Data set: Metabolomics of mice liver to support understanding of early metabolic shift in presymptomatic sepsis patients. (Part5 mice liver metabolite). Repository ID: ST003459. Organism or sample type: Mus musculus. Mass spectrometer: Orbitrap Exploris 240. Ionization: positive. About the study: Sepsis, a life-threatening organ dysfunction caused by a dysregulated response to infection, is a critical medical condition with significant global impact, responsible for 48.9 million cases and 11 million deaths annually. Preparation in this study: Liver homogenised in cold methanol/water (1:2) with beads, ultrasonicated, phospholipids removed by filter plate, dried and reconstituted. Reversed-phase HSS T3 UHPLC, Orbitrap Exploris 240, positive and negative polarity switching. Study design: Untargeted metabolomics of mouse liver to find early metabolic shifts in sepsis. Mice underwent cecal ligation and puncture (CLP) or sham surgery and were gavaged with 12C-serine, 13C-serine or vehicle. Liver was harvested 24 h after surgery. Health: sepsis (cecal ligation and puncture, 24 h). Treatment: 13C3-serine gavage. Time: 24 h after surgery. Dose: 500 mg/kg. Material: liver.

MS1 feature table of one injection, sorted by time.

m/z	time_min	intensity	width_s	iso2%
620.291	7.95	7.5e5	3	-
369.384	7.95	3.9e5	13	-
225.149	7.96	1.3e6	3	-
396.274	7.96	3.5e5	3	-
81.070	7.97	1.2e6	3	-
139.148	7.97	1.1e6	3	-
97.101	7.97	4.8e5	3	-
177.127	7.97	4.5e5	3	-
179.107	7.97	4.3e5	3	-
277.179	7.97	3.0e5	3	-
826.654	7.97	2.7e5	7	-
205.159	7.97	2.6e5	3	-
309.204	7.98	5.4e5	4	-
187.148	7.98	2.7e5	3	-
167.107	7.99	2.1e5	18	-
225.196	8.01	1.3e6	3	-
209.154	8.01	1.3e6	3	-
228.269	8.01	8.1e5	3	-
213.148	8.01	2.8e5	9	-
213.185	8.01	2.4e5	7	-
123.117	8.01	2.1e5	31	-
376.298	8.02	5.6e5	20	-
267.195	8.02	3.3e5	5	-
285.206	8.02	3.2e5	3	-
181.122	8.02	2.7e5	8	-
339.214	8.02	2.4e5	3	-
382.837	8.02	2.3e5	55	-
295.190	8.03	4.3e5	3	-
318.281	8.03	3.8e5	3	-
355.245	8.03	3.3e5	3	-
361.327	8.04	7.8e5	20	-
198.185	8.04	3.9e5	3	-
299.062	8.04	3.5e5	7	-
359.316	8.05	3.8e5	12	-
194.115	8.05	2.1e5	51	-
288.290	8.06	9.7e5	5	-
381.298	8.06	8.3e5	14	-
227.201	8.06	7.1e5	3	-
384.274	8.06	3.4e5	6	-
210.185	8.06	2.8e5	3	-
223.169	8.06	2.7e5	17	-
265.143	8.06	2.7e5	3	-
341.305	8.06	2.0e5	11	-
302.269	8.07	1.3e6	3	-
437.193	8.07	6.0e5	3	-
119.086	8.07	5.0e5	3	-
184.170	8.07	3.8e5	3	-
319.175	8.07	3.1e5	3	-
191.179	8.07	2.1e5	3	-
249.206	8.08	1.5e6	4	-
173.154	8.08	3.8e5	4	-
271.188	8.08	3.3e5	5	-
219.138	8.09	7.3e5	4	-
254.211	8.09	3.8e5	6	-
382.301	8.09	2.1e5	14	-
230.248	8.10	6.6e5	3	-
217.122	8.11	4.6e5	5	-
214.253	8.11	4.2e5	3	-
283.188	8.11	3.3e5	3	-
225.128	8.11	2.8e5	3	-
171.102	8.13	2.0e6	3	-
189.112	8.13	7.5e5	3	-
143.070	8.13	4.6e5	3	-
331.217	8.13	2.6e5	3	-
193.159	8.13	2.3e5	12	-
227.164	8.14	1.9e6	3	-
209.154	8.14	1.6e6	3	-
249.146	8.14	8.7e5	3	-
485.811	8.14	8.4e5	5	-
129.055	8.14	7.3e5	3	-
706.328	8.14	4.6e5	3	-
253.180	8.14	4.0e5	5	-
177.127	8.14	3.8e5	4	-
111.044	8.14	2.8e5	3	-
195.138	8.14	2.7e5	19	-
221.117	8.15	1.2e6	3	-
278.209	8.15	1.2e6	4	-
310.235	8.15	8.8e5	3	-
277.180	8.15	8.3e5	3	-
135.117	8.15	3.8e5	3	-
253.141	8.15	2.8e5	4	-
219.174	8.15	2.7e5	6	-
153.127	8.15	2.6e5	3	-
149.060	8.15	2.3e5	3	-
149.132	8.15	2.3e5	3	-
239.201	8.15	2.2e5	4	-
290.269	8.16	1.0e6	3	-
135.080	8.16	4.5e5	3	-
294.206	8.16	3.4e5	3	-
237.185	8.16	2.2e5	19	-
149.096	8.16	2.2e5	3	-
172.170	8.17	1.9e6	3	-
347.125	8.21	1.4e6	4	-
311.128	8.21	6.6e5	3	-
223.075	8.21	3.1e5	3	-
451.353	8.21	2.6e5	3	-
230.248	8.22	4.5e5	4	-
177.055	8.24	7.1e5	3	-
129.127	8.24	3.2e5	3	-
503.822	8.24	2.4e5	11	-
239.162	8.25	8.5e5	5	-
667.414	8.25	6.2e5	3	-
163.039	8.25	4.3e5	5	-
251.127	8.25	4.3e5	4	-
711.440	8.25	2.8e5	7	-
217.143	8.25	2.1e5	5	-
111.117	8.26	8.8e5	5	-
304.300	8.26	7.4e5	3	-
263.081	8.26	4.4e5	3	-
535.335	8.27	1.8e6	3	-
513.322	8.27	1.6e6	3	-
557.850	8.27	9.5e5	4	-
229.143	8.27	5.7e5	3	-
343.209	8.27	2.3e5	3	-
243.195	8.27	2.0e5	11	-
288.290	8.28	1.7e6	3	-
491.309	8.28	1.3e6	3	-
469.296	8.28	1.1e6	3	-
315.093	8.28	9.4e5	3	-
337.075	8.28	8.5e5	3	-
447.283	8.28	7.0e5	3	-
224.062	8.28	6.8e5	3	-
332.120	8.28	6.1e5	3	-
299.062	8.28	5.6e5	3	-
430.888	8.28	5.3e5	3	-
288.253	8.28	5.1e5	3	-
225.060	8.28	5.0e5	3	-
425.270	8.28	4.4e5	3	-
298.082	8.28	4.2e5	3	-
432.885	8.28	3.8e5	3	-
299.079	8.28	3.1e5	3	-
685.436	8.28	2.3e5	18	-
428.891	8.28	2.0e5	3	-
268.227	8.29	6.8e5	5	-
700.427	8.29	5.1e5	3	-
656.400	8.29	5.0e5	3	-
290.209	8.29	2.1e5	4	-
325.201	8.31	5.4e5	4	-
689.427	8.31	5.2e5	3	-
645.401	8.32	1.4e6	3	-
667.414	8.32	9.1e5	4	-
723.935	8.32	5.9e5	4	-
185.154	8.32	5.1e5	3	-
724.186	8.32	4.6e5	5	-
727.439	8.32	3.4e5	5	-
167.143	8.32	3.3e5	3	-
279.195	8.32	2.7e5	3	-
267.157	8.32	2.6e5	3	-
149.132	8.32	2.0e5	3	-
623.388	8.33	2.0e6	3	-
191.179	8.33	7.9e5	5	-
337.271	8.33	3.7e5	11	-
153.127	8.33	3.4e5	7	-
249.183	8.34	9.9e5	3	-
209.190	8.34	8.9e5	4	-
310.201	8.34	6.5e5	3	-
135.117	8.34	5.2e5	3	-
237.185	8.34	2.5e5	7	-
294.206	8.36	1.1e6	3	-
920.559	8.36	5.0e5	3	-
272.258	8.36	3.9e5	3	-
964.581	8.36	3.4e5	3	-
277.180	8.36	2.8e5	5	-
698.264	8.36	2.5e5	49	-
460.781	8.36	2.5e5	9	-
307.248	8.36	2.5e5	5	-
788.479	8.37	1.7e6	3	-
425.270	8.37	1.4e6	3	-
189.073	8.37	1.4e6	69	-
832.505	8.37	1.1e6	4	-
876.531	8.37	8.3e5	4	-
221.117	8.37	4.8e5	4	-
101.023	8.37	4.5e5	3	-
773.460	8.37	2.5e5	5	-
392.243	8.37	2.4e5	3	-
231.159	8.38	1.5e6	3	-
175.096	8.38	7.7e5	3	-
403.256	8.38	6.6e5	4	-
119.034	8.38	4.1e5	3	-
269.173	8.38	2.9e5	3	-
115.038	8.38	2.3e5	4	-
656.400	8.39	1.9e6	3	-
612.374	8.39	1.7e6	3	-
568.348	8.39	1.4e6	3	-
524.322	8.39	9.4e5	3	-
480.295	8.39	6.4e5	3	-
436.269	8.39	4.1e5	3	-
245.100	8.39	2.0e5	53	-
309.206	8.40	1.6e6	3	-
367.257	8.41	3.9e5	3	-
86.060	8.42	2.9e5	4	-
239.164	8.43	1.6e6	3	-
183.102	8.43	4.8e5	5	-
256.191	8.43	4.2e5	3	-
330.227	8.43	3.8e5	3	-
165.091	8.43	2.3e5	5	-
310.201	8.44	7.6e5	3	-
205.159	8.44	4.1e5	3	-
368.301	8.44	4.0e5	3	-
135.080	8.44	2.6e5	5	-
265.179	8.44	2.2e5	5	-
198.185	8.45	2.7e5	4	-
301.249	8.47	6.2e5	3	-
291.195	8.48	1.1e6	4	-
331.188	8.48	9.7e5	3	-
165.055	8.48	4.3e5	3	-
253.143	8.48	3.2e5	5	-
197.081	8.48	2.5e5	3	-
307.248	8.48	2.1e5	3	-
365.278	8.50	7.0e5	3	-
240.232	8.50	3.0e5	3	-
186.185	8.50	2.9e5	3	-
280.248	8.51	7.9e5	3	-
263.222	8.51	4.8e5	4	-
354.285	8.52	1.9e6	3	-
203.107	8.52	1.7e6	3	-
221.117	8.52	1.1e6	5	14
238.144	8.52	6.2e5	3	-
294.206	8.52	3.9e5	4	-
320.243	8.52	3.3e5	6	-
315.135	8.52	3.0e5	3	-
294.920	8.52	2.7e5	11	-
367.245	8.53	1.9e5	4	-
230.211	8.54	4.0e5	5	-
253.215	8.55	1.9e5	9	-
485.811	8.59	6.8e5	9	-
503.822	8.59	3.1e5	10	-
471.795	8.59	2.2e5	8	-
235.169	8.61	1.0e6	3	-
256.300	8.61	8.3e5	5	-
129.055	8.65	5.9e5	3	-
267.157	8.66	8.3e5	4	-
189.112	8.66	5.9e5	3	-
87.044	8.66	5.8e5	3	-
337.235	8.68	5.2e5	3	-
332.279	8.68	4.7e5	3	-
279.232	8.68	4.2e5	3	-
297.243	8.68	3.5e5	5	-
382.295	8.70	4.7e5	3	-
315.253	8.70	3.1e5	3	-
315.264	8.71	7.5e5	6	-
87.084	8.73	2.1e5	18	-
186.185	8.73	2.0e5	3	-
288.253	8.74	2.1e5	3	-
682.290	8.75	5.4e5	59	-
212.201	8.75	4.6e5	5	-
219.174	8.75	3.8e5	5	-
163.075	8.75	2.9e5	5	-
297.204	8.76	6.1e5	68	-
279.204	8.76	3.4e5	3	-
353.266	8.76	3.2e5	58	-
98.984	8.76	3.0e5	3	-
177.127	8.76	3.0e5	3	-
211.109	8.76	2.8e5	5	-
444.362	8.79	1.1e6	5	-
657.427	8.79	4.7e5	3	-
419.315	8.79	2.2e5	74	-
429.340	8.80	1.8e6	4	-
540.269	8.80	1.8e6	3	-
467.239	8.80	1.6e6	4	-
451.276	8.80	1.0e6	5	-
213.149	8.80	1.0e6	4	-
879.551	8.80	9.8e5	3	-
376.293	8.80	9.7e5	3	-
91.738	8.80	9.6e5	3	-
93.628	8.80	7.4e5	3	-
413.320	8.80	6.3e5	3	-
503.290	8.80	5.7e5	4	-
581.232	8.80	5.6e5	5	-
457.357	8.80	5.1e5	3	-
513.245	8.80	4.9e5	3	-
868.657	8.80	4.4e5	3	-
412.335	8.80	4.0e5	3	-
394.303	8.80	3.5e5	3	-
603.215	8.80	3.1e5	3	-
308.900	8.80	2.3e5	14	-
315.301	8.82	1.7e6	4	-
863.587	8.82	1.0e6	3	-
316.321	8.82	7.1e5	3	-
203.086	8.82	6.9e5	5	-
824.627	8.82	5.6e5	3	-
474.354	8.82	3.9e5	4	-
426.322	8.82	3.1e5	3	-
613.169	8.82	3.1e5	3	-
271.238	8.82	2.4e5	3	-
783.553	8.83	1.6e6	3	-
267.172	8.83	4.8e5	4	-
445.365	8.83	2.8e5	3	-
100.076	8.83	2.2e5	66	-
257.211	8.84	1.3e6	4	-
310.310	8.84	1.3e6	12	-
366.285	8.84	8.0e5	3	-
349.258	8.84	7.1e5	4	-
387.214	8.85	6.7e5	3	-
248.258	8.85	4.4e5	3	-
239.070	8.85	3.1e5	3	-
310.201	8.85	3.0e5	4	-
167.091	8.85	2.2e5	72	-
335.125	8.86	1.3e6	3	-
351.099	8.86	2.6e5	3	-
87.084	8.86	2.4e5	22	-
163.039	8.87	1.7e6	4	-
265.216	8.87	5.6e5	4	-
195.102	8.87	5.1e5	3	-
177.091	8.87	2.2e5	3	-
266.209	8.88	1.2e6	3	-
269.248	8.88	4.8e5	5	-
223.096	8.88	3.9e5	4	-
332.292	8.88	2.9e5	7	-
381.298	8.89	3.3e5	12	-
309.119	8.89	2.4e5	3	-
698.263	8.90	2.4e5	12	-
361.222	8.91	1.6e6	3	-
383.204	8.91	7.4e5	3	-
129.054	8.91	5.4e5	4	-
294.920	8.92	1.1e6	4	-
485.811	8.92	1.0e6	3	-
503.822	8.92	5.0e5	5	-
203.128	8.92	4.5e5	4	-
281.173	8.92	3.5e5	3	-
378.249	8.92	2.9e5	3	-
217.143	8.92	2.8e5	10	-
143.070	8.92	2.7e5	4	-
411.094	8.92	2.5e5	3	-
149.045	8.92	2.4e5	3	-
222.183	8.94	1.4e6	3	-
223.064	8.94	1.0e6	3	-
371.101	8.94	6.3e5	4	-
167.055	8.94	6.0e5	3	-
298.082	8.94	4.8e5	3	-
299.079	8.94	2.8e5	3	-
299.062	8.94	2.7e5	3	-
181.049	8.97	4.2e5	3	-
317.115	8.97	3.7e5	3	-
330.210	8.97	2.3e5	5	-
233.211	8.98	5.0e5	4	-
359.290	8.98	2.9e5	4	-
332.331	8.99	2.4e5	3	-
353.266	9.00	3.0e5	13	-
256.263	9.00	2.0e5	22	-
399.235	9.01	6.3e5	4	-
359.243	9.01	2.9e5	4	-
277.237	9.01	2.9e5	3	-
271.227	9.03	1.3e6	5	-
293.209	9.03	2.5e5	3	-
659.482	9.03	2.3e5	17	-
285.242	9.05	7.3e5	5	-
415.248	9.05	2.7e5	5	-
304.248	9.05	2.4e5	78	-
233.190	9.06	1.3e6	3	-
292.285	9.06	7.4e5	3	-
275.258	9.06	7.1e5	3	-
275.222	9.06	6.8e5	5	-
355.215	9.06	3.6e5	3	-
183.174	9.06	2.2e5	5	-
392.281	9.07	5.5e5	5	-
163.112	9.07	2.1e5	6	-
380.301	9.08	1.7e6	5	-
719.492	9.08	8.4e5	3	-
397.237	9.08	5.7e5	6	-
357.244	9.08	4.4e5	5	-
406.297	9.08	3.2e5	5	-
711.183	9.08	2.3e5	4	-
742.770	9.09	5.4e5	4	-
375.255	9.09	2.8e5	4	-
887.916	9.09	2.3e5	7	-
321.167	9.11	6.6e5	3	-
297.082	9.11	3.6e5	5	-
116.986	9.11	2.3e5	70	-
745.557	9.11	2.2e5	3	-
200.201	9.12	1.2e6	4	-
416.367	9.13	1.6e6	4	-
421.323	9.13	4.4e5	3	-
363.320	9.13	4.0e5	3	-
791.200	9.13	2.9e5	7	-
881.727	9.13	2.6e5	3	-
247.227	9.17	7.4e5	7	-
786.978	9.17	5.5e5	6	-
742.929	9.17	3.2e5	6	-
786.925	9.17	3.1e5	7	-
751.764	9.17	2.1e5	4	-
443.205	9.18	2.0e6	3	-
336.311	9.18	1.9e6	3	-
421.223	9.18	1.3e6	3	-
416.268	9.18	1.1e6	3	-
319.284	9.18	8.1e5	3	-
459.179	9.18	7.0e5	4	-
747.667	9.18	6.9e5	10	-
749.348	9.18	6.2e5	10	-
423.241	9.18	6.0e5	3	-
709.034	9.18	5.1e5	9	-
830.097	9.18	3.8e5	3	-
748.929	9.18	3.8e5	7	-
712.181	9.18	3.6e5	9	-
467.205	9.18	2.9e5	3	-
749.189	9.18	2.6e5	7	-
678.030	9.18	2.4e5	7	-
834.216	9.19	1.4e6	10	-
787.704	9.19	5.7e5	5	-
788.982	9.19	3.8e5	12	-
